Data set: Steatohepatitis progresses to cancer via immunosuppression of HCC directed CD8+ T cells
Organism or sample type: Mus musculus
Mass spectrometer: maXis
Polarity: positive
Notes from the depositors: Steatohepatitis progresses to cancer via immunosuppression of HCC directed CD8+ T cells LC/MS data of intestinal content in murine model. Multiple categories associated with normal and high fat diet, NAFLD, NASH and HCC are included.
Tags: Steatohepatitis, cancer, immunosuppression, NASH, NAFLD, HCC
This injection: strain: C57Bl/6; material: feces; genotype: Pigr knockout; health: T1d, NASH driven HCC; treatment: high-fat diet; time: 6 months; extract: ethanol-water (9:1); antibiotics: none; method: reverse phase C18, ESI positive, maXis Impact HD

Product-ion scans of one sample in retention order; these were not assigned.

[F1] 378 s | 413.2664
peak_mz = 129.1008,229.1556,355.2655,356.2676,374.2870,375.2801,392.7554,393.2141,393.2528,401.7504,410.7605,411.2226,411.2568,413.2635
RA = 15,27,25,49,37,21,27,21,14,34,36,33,41,100

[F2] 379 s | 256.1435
peak_mz = 135.1215,175.0887,187.1071,206.1180,215.1220,224.1251,225.1293,233.1280,234.1260,236.1349,242.1275,244.8653,245.1406,254.1472
RA = 13,11,25,13,35,100,22,85,10,17,13,9,32,49

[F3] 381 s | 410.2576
peak_mz = 119.0885,155.0873,199.1467,337.2478,355.2626,357.2764,373.2707,374.2788,375.2816,391.2803,392.2945,401.2539,402.7553,410.2577
RA = 19,20,20,47,100,86,56,40,21,75,31,53,19,83

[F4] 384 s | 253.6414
peak_mz = 118.0345,121.0312,151.0535,159.1023,161.1328,169.0652,178.1011,196.1011,206.1122,211.1264,215.1211,224.1238,233.1280,252.1319
RA = 19,19,13,17,13,16,15,12,13,23,24,100,75,19

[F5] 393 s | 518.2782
peak_mz = 395.2239,413.2351,431.2411,447.2303,449.2468,451.2288,467.2615,468.2810,485.2768,493.2443,495.2748,496.2624,515.3326,515.3691
RA = 24,78,36,37,35,23,87,36,36,24,100,25,27,36

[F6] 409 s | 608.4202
peak_mz = 135.1178,161.1284,215.1787,247.1615,355.2568,357.2790,358.2791,395.2283,413.2317,431.2466,449.2583,450.2605,451.2653,467.2613
RA = 6,6,5,6,6,100,23,8,13,34,72,17,6,9

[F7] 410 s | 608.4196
peak_mz = 175.1433,195.1375,275.1979,357.2760,358.2805,359.2881,395.2268,413.2378,431.2474,432.2596,449.2554,450.2582,467.2716,468.2651
RA = 6,10,6,100,35,8,14,24,35,6,73,13,13,6

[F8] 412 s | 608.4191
peak_mz = 357.2777,358.2797,395.2238,413.2343,421.2751,431.2452,432.2534,449.2555,450.2589,467.2670,590.4125,599.4163,599.9096,608.4214
RA = 100,29,14,27,8,52,10,63,16,38,10,10,8,92

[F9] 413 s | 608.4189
peak_mz = 357.2782,358.2805,395.2249,413.2348,414.2393,431.2440,432.2501,449.2561,450.2580,467.2630,468.2707,599.4131,599.9180,608.4195
RA = 100,20,9,30,11,44,12,55,16,17,9,11,8,94

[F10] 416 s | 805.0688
peak_mz = 357.2777,358.2806,410.3246,413.2626,415.2805,416.2839,431.2455,433.2906,449.2570,450.2602,467.2648,608.4193,608.9207,609.4233
RA = 35,13,8,14,100,23,7,17,10,4,4,25,18,7

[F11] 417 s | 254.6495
peak_mz = 81.0721,83.0890,184.0896,195.1047,197.0996,215.0574,216.1216,225.1324,227.8806,233.1283,234.1371,237.1444,243.1180,246.1429
RA = 10,10,17,9,27,9,24,82,12,22,100,11,13,9

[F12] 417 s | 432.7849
peak_mz = 121.1012,357.2773,358.2794,395.2232,403.2679,403.7631,412.2731,412.7731,413.2360,414.2360,421.2769,421.7726,422.2871,431.2424
RA = 9,100,19,28,20,13,82,35,70,20,81,27,9,75

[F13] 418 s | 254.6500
peak_mz = 81.0751,130.0486,157.0680,164.0858,191.0990,212.0957,216.1256,219.0002,225.1303,231.0928,234.1362,238.2040,243.1415,246.1530
RA = 7,7,9,8,7,6,9,8,56,6,100,7,8,13

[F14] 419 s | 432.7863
peak_mz = 161.1307,357.2773,358.2809,394.7660,395.2220,403.2711,403.7676,412.2732,412.7757,413.2334,413.2748,421.2790,421.7799,431.2451
RA = 13,100,28,11,22,33,20,74,52,34,13,81,30,61

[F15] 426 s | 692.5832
peak_mz = 97.1044,130.0845,211.2017,264.2664,282.2776,283.2817,300.2877,301.2975,357.2754,358.3060,375.2925,411.7840,416.2876,589.2552
RA = 3,3,3,4,100,18,63,16,7,3,3,3,4,3

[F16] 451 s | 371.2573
peak_mz = 124.1186,133.0991,200.1577,213.1567,217.1590,230.9105,234.0498,255.1734,285.1379,285.2607,316.9537,352.0647,355.2645,371.2584
RA = 9,9,14,11,16,12,10,9,10,9,9,10,14,100

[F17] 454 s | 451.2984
peak_mz = 123.1176,155.0077,162.0196,179.0456,216.0645,239.2370,282.2786,283.2794,313.2729,314.2796,393.2406,436.2820,437.2724,451.2929
RA = 3,4,5,9,6,4,15,4,100,7,5,15,2,3

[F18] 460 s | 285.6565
peak_mz = 104.1051,118.9188,139.0318,184.0716,198.9630,228.9778,238.0834,255.1335,256.1309,260.2062,268.1528,273.8930,277.1544,281.2187
RA = 33,36,18,29,36,25,16,18,37,18,19,21,100,16

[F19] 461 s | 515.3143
peak_mz = 86.0978,104.1075,140.0639,146.9797,180.9556,184.0756,216.9788,313.2729,459.2466,460.2521,478.3256,485.7765,496.3451,515.3124
RA = 9,76,4,10,6,4,4,17,100,21,10,3,4,93

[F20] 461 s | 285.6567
peak_mz = 104.1089,118.9202,136.9316,148.0267,153.1163,163.0153,184.0763,188.0516,216.9777,228.9814,268.1359,276.2323,277.1499,277.2795
RA = 34,58,43,43,32,54,46,52,52,72,44,44,100,56

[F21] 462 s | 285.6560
peak_mz = 112.9945,131.0035,136.9223,149.0108,157.0285,167.0471,180.9561,184.0721,216.9771,243.1219,244.0255,246.0884,256.1163,277.1570
RA = 22,22,22,33,22,22,47,100,23,22,26,22,22,22

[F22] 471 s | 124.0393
peak_mz = 83.0186,124.0378
RA = 8,100

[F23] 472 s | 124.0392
peak_mz = 112.0277,124.0394
RA = 7,100

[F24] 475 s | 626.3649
peak_mz = 98.9849,109.0299,130.1386,162.1148,207.0001,243.0248,286.0653,292.2980,293.2981,534.2328,534.3163,542.3187,623.3809,626.3604
RA = 18,15,14,17,15,37,70,44,17,20,37,19,20,100

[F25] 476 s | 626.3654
peak_mz = 120.0745,155.0073,162.1136,242.1097,243.0246,272.1781,286.0686,291.9994,292.2994,470.2505,534.3214,535.3181,585.3593,623.3762
RA = 28,36,82,31,35,26,100,44,63,34,54,29,31,47

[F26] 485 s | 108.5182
peak_mz = 82.9969,87.0055,97.5172,98.5120
RA = 11,41,12,100

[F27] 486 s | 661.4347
peak_mz = 81.0725,133.0994,195.0051,229.0434,229.1541,230.1594,258.0927,339.2862,366.2846,417.2603,508.3413,601.4089,659.8502,661.4349
RA = 5,5,5,4,100,5,5,21,4,4,4,4,5,48

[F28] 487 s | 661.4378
peak_mz = 86.0973,123.1139,183.0986,209.0643,215.1494,229.1541,230.1593,325.1368,339.2838,389.1779,412.9265,463.2497,489.2435,661.4415
RA = 6,4,4,5,4,100,13,5,17,8,4,4,5,26

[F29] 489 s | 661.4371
peak_mz = 155.0069,209.1464,211.9859,229.1533,230.0863,230.1504,302.0982,339.2834,389.1785,391.1703,452.9198,460.0088,643.4327,651.2784
RA = 5,5,5,100,5,6,6,11,6,5,5,7,6,6

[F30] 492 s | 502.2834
peak_mz = 124.0398,125.0285,397.2378,415.2566,416.2550,433.2628,434.2639,451.2733,452.2773,453.2735,454.2731,461.2667,479.2676,499.3849
RA = 4,3,9,20,10,39,11,100,21,4,4,5,42,4
